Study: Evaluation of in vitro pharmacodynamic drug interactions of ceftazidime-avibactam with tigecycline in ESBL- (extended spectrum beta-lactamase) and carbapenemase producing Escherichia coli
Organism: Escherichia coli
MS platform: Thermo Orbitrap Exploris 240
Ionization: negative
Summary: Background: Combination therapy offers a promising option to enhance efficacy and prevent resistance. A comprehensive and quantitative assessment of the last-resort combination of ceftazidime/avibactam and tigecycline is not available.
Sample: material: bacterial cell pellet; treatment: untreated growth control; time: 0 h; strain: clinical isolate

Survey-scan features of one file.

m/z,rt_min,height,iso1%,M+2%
316.7229,8.00,9.3e4,-,-
194.9558,8.00,8.7e4,-,-
105.9895,8.00,8.7e4,-,-
85.9997,8.00,8.3e4,-,-
118.9696,8.00,8.0e4,-,-
90.0189,8.00,7.9e4,-,-
318.7203,8.00,7.1e4,-,-
108.9021,8.01,4.4e5,-,-
87.0088,8.01,1.4e5,-,-
258.7643,8.01,7.7e4,-,-
117.0195,8.02,1.9e6,-,-
201.0257,8.02,1.8e6,-,-
217.0032,8.02,1.4e6,-,-
89.0245,8.02,9.0e5,-,-
83.0252,8.02,4.7e5,-,-
134.9435,8.02,3.0e5,-,-
94.9655,8.02,7.6e4,-,-
265.0750,8.04,9.5e5,8,-
221.0308,8.04,6.0e5,-,-
235.9739,8.04,2.5e5,-,-
179.0383,8.04,1.9e5,-,-
352.2134,8.04,1.7e5,-,-
102.0562,8.04,1.4e5,-,-
85.0295,8.04,7.6e4,-,-
196.9945,8.04,7.4e4,-,-
119.0171,8.05,2.4e5,-,-
158.9951,8.05,2.1e5,-,-
240.9698,8.05,8.9e4,-,-
404.8310,8.05,8.4e4,-,-
502.8077,8.05,7.2e4,-,-
402.8337,8.06,8.5e4,-,-
510.9341,8.07,1.6e5,-,-
118.9309,8.07,9.4e4,-,-
136.9418,8.07,7.5e4,-,-
500.8100,8.07,7.1e4,-,-
157.0173,8.08,3.4e5,-,-
238.9941,8.08,3.0e5,-,-
332.8963,8.08,8.9e4,-,-
328.9007,8.09,9.5e5,8,47
524.8546,8.09,5.8e5,15,65
622.8313,8.09,3.8e5,25,78
844.8270,8.09,2.0e5,-,-
230.9235,8.09,1.5e5,-,-
818.7845,8.09,1.3e5,32,-
412.8624,8.09,1.1e5,-,-
314.8850,8.09,9.1e4,-,-
97.9771,8.09,7.1e4,-,-
426.8780,8.10,9.1e5,10,56
494.9568,8.10,2.6e5,-,-
720.8078,8.10,2.3e5,-,-
722.8058,8.10,1.6e5,-,-
528.8502,8.10,1.1e5,-,-
232.9209,8.10,8.7e4,-,-
338.9296,8.11,1.3e6,9,21
454.9180,8.11,3.8e5,13,-
552.8948,8.11,2.8e5,18,-
630.9016,8.11,2.4e5,-,-
356.9416,8.11,2.3e5,-,-
60.9894,8.11,1.3e5,-,-
430.8733,8.11,1.2e5,-,-
732.8352,8.11,1.0e5,-,-
355.9200,8.11,9.7e4,-,-
436.9067,8.12,1.3e6,9,29
744.8526,8.12,8.3e5,20,56
534.8834,8.12,6.9e5,14,36
632.8600,8.12,4.8e5,14,37
842.8293,8.12,4.1e5,21,-
532.9251,8.12,3.6e5,25,33
159.9654,8.12,2.2e5,-,-
650.8716,8.12,1.9e5,-,-
730.8368,8.12,1.8e5,-,-
408.9119,8.12,1.2e5,-,-
828.8138,8.12,1.1e5,-,-
748.8494,8.12,1.1e5,-,-
626.8268,8.12,1.0e5,-,-
820.7824,8.12,9.1e4,-,-
398.9779,8.12,8.4e4,-,-
434.9484,8.13,6.2e5,15,27
314.9803,8.13,2.2e5,-,-
412.9576,8.13,1.9e5,-,-
496.9547,8.13,9.6e4,-,-
632.9000,8.13,8.8e4,-,-
180.0880,8.13,8.3e4,-,-
336.9714,8.14,6.0e5,14,16
240.9524,8.14,3.3e5,-,-
396.9801,8.14,2.5e5,-,-
453.8969,8.14,1.2e5,-,-
728.8785,8.14,1.0e5,-,-
506.8885,8.14,8.8e4,-,-
61.0181,8.15,2.2e6,-,-
156.9647,8.15,3.0e5,-,-
157.0188,8.15,2.8e5,-,-
132.9467,8.17,1.1e6,-,-
158.9952,8.17,4.6e5,-,-
299.0026,8.18,3.2e5,-,-
301.0004,8.18,8.5e4,-,-
156.9877,8.19,2.7e5,-,-
420.9330,8.19,9.0e4,-,-
322.9556,8.19,7.6e4,-,-
61.0183,8.21,2.0e6,-,-
212.1154,8.21,1.0e5,-,-
203.0233,8.22,2.3e5,-,-
179.0383,8.23,1.7e5,-,-
61.0181,8.24,1.9e6,-,-
117.0195,8.24,3.7e5,-,-
221.0309,8.25,5.2e5,7,-
352.2136,8.25,1.8e5,17,-
85.0296,8.25,8.5e4,-,-
221.1549,8.25,8.3e4,-,-
202.0265,8.26,1.9e5,-,-
234.9760,8.26,1.4e5,-,-
134.0474,8.26,1.1e5,-,-
61.9884,8.29,1.3e6,-,-
89.0245,8.31,6.9e5,4,7
217.0032,8.32,1.4e6,-,-
132.8680,8.32,2.3e5,-,-
75.0088,8.33,1.5e5,-,-
61.0182,8.39,1.9e6,-,-
89.0245,8.41,6.5e5,-,-
83.0252,8.41,4.9e5,4,-
218.0066,8.41,8.8e4,-,-
136.8634,8.41,7.8e4,-,-
202.0292,8.42,9.6e4,-,-
61.0182,8.44,1.8e6,-,-
162.9401,8.44,4.3e5,-,-
117.0195,8.45,3.0e5,-,-
85.9997,8.45,9.8e4,-,-
123.9023,8.46,1.6e5,-,-
61.0182,8.47,1.9e6,-,-
180.9238,8.47,9.8e4,-,-
217.0032,8.48,1.4e6,-,-
61.0182,8.51,1.9e6,-,-
89.0245,8.51,6.3e5,-,-
73.0296,8.58,3.1e5,-,-
217.0032,8.59,1.3e6,-,-
132.8680,8.59,4.0e5,-,-
61.0182,8.62,1.9e6,-,-
136.8634,8.63,1.2e5,-,-
179.0384,8.63,8.5e4,-,-
201.0257,8.64,1.5e6,-,-
134.8663,8.64,1.3e5,-,-
250.9818,8.64,9.1e4,-,-
61.0182,8.65,1.9e6,-,-
215.0331,8.66,7.4e4,-,-
217.0032,8.68,1.2e6,-,-
125.0181,8.68,1.5e5,-,-
228.0815,8.69,8.8e4,-,-
73.0296,8.70,2.9e5,-,-
208.9349,8.70,1.3e5,-,-
179.0384,8.70,9.8e4,-,-
61.0182,8.73,1.9e6,-,-
89.0245,8.73,5.1e5,-,-
132.8681,8.74,4.7e5,-,-
170.8335,8.74,4.1e5,5,48
134.8651,8.74,2.2e5,-,-
136.8634,8.74,1.1e5,-,-
174.8295,8.74,8.4e4,-,-
168.8365,8.75,2.5e5,-,-
134.8949,8.75,1.5e5,-,-
61.0182,8.77,1.9e6,-,-
65.0146,8.77,1.2e5,-,-
89.0245,8.78,5.4e5,-,-
119.9472,8.78,2.0e5,-,-
127.0014,8.79,1.5e6,-,-
116.9726,8.79,4.4e5,-,-
61.0181,8.80,2.1e6,-,-
221.0309,8.80,1.9e6,-,-
85.0296,8.80,3.3e5,-,-
159.0777,8.80,3.2e5,-,-
258.1825,8.80,2.5e5,-,-
352.2136,8.80,2.0e5,-,-
388.9852,8.80,1.7e5,-,-
688.4922,8.80,1.7e5,-,-
253.1448,8.80,1.1e5,-,-
320.9972,8.82,6.1e5,-,-
390.0013,8.82,3.0e5,-,-
470.9876,8.82,1.2e5,-,-
403.0007,8.83,1.1e6,-,-
61.2261,8.83,9.1e5,-,-
649.0089,8.83,7.2e5,-,-
119.0172,8.83,4.8e5,-,-
731.0121,8.83,3.0e5,-,-
656.9964,8.83,2.3e5,-,-
345.0158,8.83,1.5e5,-,-
486.0066,8.83,1.3e5,-,-
118.9697,8.84,7.2e5,-,-
196.9945,8.84,3.0e5,-,-
280.9788,8.85,1.1e6,-,-
305.0342,8.85,1.1e6,-,-
831.0351,8.85,7.5e5,-,-
447.0353,8.85,5.2e5,-,-
365.0322,8.85,4.7e5,-,-
282.9758,8.85,3.7e5,-,-
772.9966,8.85,2.9e5,-,-
611.0403,8.85,2.9e5,-,-
276.9918,8.85,1.7e5,-,-
526.9882,8.86,1.1e6,-,-
756.5417,8.86,6.4e5,-,-
305.0975,8.86,5.5e5,-,-
387.1331,8.86,5.3e5,-,-
865.0285,8.86,4.1e5,-,-
528.9850,8.86,3.6e5,-,-
198.9758,8.86,3.3e5,-,-
469.1702,8.86,3.2e5,-,-
831.5378,8.86,2.0e5,-,-
701.0223,8.87,2.1e6,25,-
362.9824,8.87,1.5e6,-,-
783.0252,8.87,8.4e5,33,-
872.0364,8.87,6.4e5,-,-
76.2565,8.87,4.0e5,-,-
440.9986,8.87,1.9e5,-,-
127.9966,8.87,1.8e5,-,-
605.0044,8.87,1.7e5,-,-
627.0188,8.87,1.5e5,-,-
70.3380,8.88,1.5e6,-,-
797.5429,8.88,1.2e6,26,-
879.5457,8.88,9.4e5,133,-
390.0344,8.88,6.9e5,-,-
608.9908,8.88,6.7e5,-,-
79.4495,8.88,6.3e5,-,-
364.9794,8.88,4.8e5,-,-
96.7575,8.88,4.5e5,-,-
690.9932,8.88,3.9e5,-,-
137.7594,8.88,2.2e5,-,-
756.0395,8.89,1.3e6,-,-
444.9852,8.89,1.1e6,18,46
872.5380,8.90,3.2e5,-,-
117.2586,8.90,3.1e5,-,-
635.0401,8.91,2.1e6,19,-
790.0335,8.91,6.6e5,-,-
88.5611,8.91,1.9e5,-,-
82.0031,8.91,1.9e5,-,-
305.0354,8.92,1.2e6,-,-
141.0108,8.92,6.0e5,-,-
304.9516,8.92,5.7e5,-,-
386.9244,8.92,5.6e5,-,-
117.2574,8.92,2.1e5,-,-
223.0655,8.92,2.0e5,-,-
140.9945,8.93,1.8e6,-,-
305.0126,8.93,1.1e6,-,-
468.8896,8.93,3.3e5,-,-
158.9392,8.93,2.4e5,-,-
222.9745,8.93,2.3e5,-,-
283.0287,8.94,5.9e5,-,-
585.0699,8.94,1.3e5,-,-
305.0142,8.95,1.2e6,-,-
141.0233,8.95,7.7e5,-,-
809.0217,8.95,3.3e5,-,-
727.0187,8.95,2.8e5,-,-
850.0232,8.95,2.7e5,-,-
610.9874,8.95,2.0e5,-,-
305.0451,8.95,1.6e5,-,-
256.0538,8.96,4.6e5,-,-
523.0008,8.96,2.6e5,-,-
463.0126,8.96,2.5e5,-,-
375.0161,8.96,1.7e5,-,-
457.0190,8.96,1.5e5,-,-
127.9967,8.96,1.4e5,-,-
502.0630,8.97,9.8e5,-,-
334.0498,8.97,4.7e5,-,-
748.0713,8.97,2.8e5,-,-
529.0378,8.97,2.4e5,-,-
420.0604,8.98,1.3e6,-,-
338.0571,8.98,1.1e6,-,-
584.0658,8.98,7.4e5,-,-
498.0559,8.98,3.5e5,-,-
223.0145,8.98,3.0e5,-,-
580.0586,8.98,2.5e5,-,-
662.0611,8.98,1.9e5,-,-
143.0238,8.98,1.9e5,-,-
305.0363,8.99,8.0e5,-,-
170.0437,8.99,7.2e5,-,-
88.0405,8.99,4.8e5,-,-
416.0533,8.99,4.6e5,-,-
440.9985,8.99,1.5e5,-,-
198.9757,8.99,1.2e5,-,-
92.0476,9.00,1.8e6,-,-
768.0202,9.00,2.2e5,-,-
305.0051,9.00,1.9e5,-,-
813.0152,9.00,1.8e5,-,-
155.0327,9.00,1.5e5,-,-
666.0688,9.01,5.5e5,-,-
345.0160,9.01,3.3e5,-,-
492.9906,9.01,2.4e5,-,-
656.9962,9.01,2.3e5,-,-
772.9952,9.01,1.2e5,-,-
196.9945,9.02,4.6e5,-,-
850.0227,9.02,2.3e5,-,-
144.0246,9.02,1.5e5,-,-
172.9581,9.04,2.9e5,-,-
155.0019,9.05,2.9e5,-,-
141.0266,9.05,1.8e5,-,-
388.9852,9.05,9.0e4,-,-
485.0035,9.06,9.5e5,14,-
567.0060,9.06,8.6e5,-,-
390.0013,9.06,3.8e5,-,-
574.9934,9.06,2.8e5,-,-
554.0070,9.06,1.9e5,-,-
404.0040,9.06,1.4e5,-,-
143.9915,9.07,1.1e6,-,-
472.0038,9.07,2.2e5,-,-
381.0101,9.07,1.7e5,-,-
141.0312,9.07,1.1e5,-,-
61.9884,9.08,1.4e6,-,-
241.0807,9.08,5.5e5,-,-
159.0777,9.08,4.6e5,-,-
225.9947,9.08,1.0e5,-,-
410.9881,9.08,1.0e5,-,-
140.9726,9.08,9.2e4,-,-
140.9947,9.09,6.8e5,-,-
427.0192,9.09,2.8e5,-,-
404.9988,9.09,1.2e5,-,-
134.0474,9.09,1.2e5,-,-
307.9979,9.09,1.2e5,-,-
119.0352,9.09,8.8e4,-,-
244.0552,9.10,1.1e5,-,-
121.0886,9.11,1.6e5,-,-
170.0920,9.11,1.5e5,-,-
470.9879,9.11,1.1e5,-,-
650.0122,9.11,1.1e5,-,-
368.0743,9.12,1.2e6,-,-
696.0857,9.12,2.6e5,21,-
367.0710,9.12,8.7e4,-,-
634.9936,9.12,7.6e4,-,-
61.0181,9.13,2.2e6,-,-
450.0772,9.13,1.2e6,10,-
286.0708,9.13,1.0e6,6,-
614.0828,9.13,4.6e5,14,-
76.0316,9.14,2.7e5,-,-
354.0585,9.14,1.5e5,-,-
180.0232,9.14,1.4e5,-,-
282.2521,9.14,1.2e5,-,-
207.0422,9.15,2.0e6,-,-
267.1182,9.15,1.3e6,-,-
532.0800,9.15,8.5e5,13,-
203.0644,9.15,4.2e5,-,-
190.0520,9.15,2.9e5,-,-
266.1149,9.15,2.1e5,-,-
778.0887,9.15,1.5e5,26,-
206.0388,9.15,1.3e5,-,-
518.0644,9.15,1.3e5,-,-
285.0672,9.15,8.3e4,-,-
118.0511,9.15,8.0e4,-,-
121.0612,9.16,2.6e5,-,-
436.0617,9.16,1.6e5,-,-
200.0543,9.16,1.1e5,-,-
513.1271,9.16,9.2e4,-,-
600.0671,9.16,9.0e4,-,-
349.1215,9.16,8.3e4,-,-
449.0738,9.16,8.3e4,-,-
73.0296,9.17,3.7e5,-,-
369.0777,9.17,1.2e5,-,-
431.1247,9.17,8.5e4,-,-
61.0182,9.18,2.2e6,-,-
238.9941,9.18,8.2e4,-,-
140.9939,9.19,4.2e5,-,-
61.9884,9.20,1.5e6,-,-
141.0393,9.20,3.7e5,-,-
466.0510,9.20,7.8e4,-,-
352.2136,9.22,2.2e5,25,-
689.4953,9.22,7.8e4,-,-
118.9697,9.23,1.7e5,-,-
266.0745,9.23,1.1e5,-,-
179.0383,9.24,4.8e5,9,-
299.0064,9.24,2.1e5,-,-
140.9954,9.24,2.0e5,-,-
156.9910,9.25,8.4e5,-,-
688.4921,9.25,1.6e5,-,-
253.1447,9.25,8.4e4,-,-
61.9884,9.26,2.1e6,-,-
140.9940,9.26,3.2e5,-,-
223.0273,9.26,1.8e5,-,-
375.1795,9.26,1.2e5,-,-
294.1793,9.26,1.1e5,-,-
167.0328,9.26,1.0e5,-,-
235.1215,9.26,9.1e4,-,-
448.1502,9.26,8.7e4,-,-
361.0554,9.26,7.2e4,-,-
85.0296,9.27,3.7e5,-,-
307.0677,9.27,2.8e5,-,-
367.0893,9.27,1.7e5,-,-
61.0182,9.28,2.1e6,-,-
222.0304,9.28,2.3e5,12,-
119.0171,9.31,5.8e5,-,-
303.0340,9.31,1.4e5,-,-
116.0718,9.31,8.3e4,-,-
493.0845,9.31,7.5e4,33,-
323.0447,9.32,2.8e5,-,-
358.9954,9.32,1.7e5,-,-
222.0343,9.32,1.4e5,-,-
116.9726,9.33,3.4e5,-,-
141.0410,9.33,1.5e5,-,-
425.0587,9.34,7.6e4,-,-
141.0398,9.35,2.4e5,-,-
141.0388,9.36,1.2e5,-,-
234.9760,9.36,8.1e4,-,-
119.0730,9.37,1.1e5,-,-
156.9910,9.38,8.8e5,-,-
61.0181,9.40,2.0e6,-,-
83.0252,9.40,4.4e5,-,-
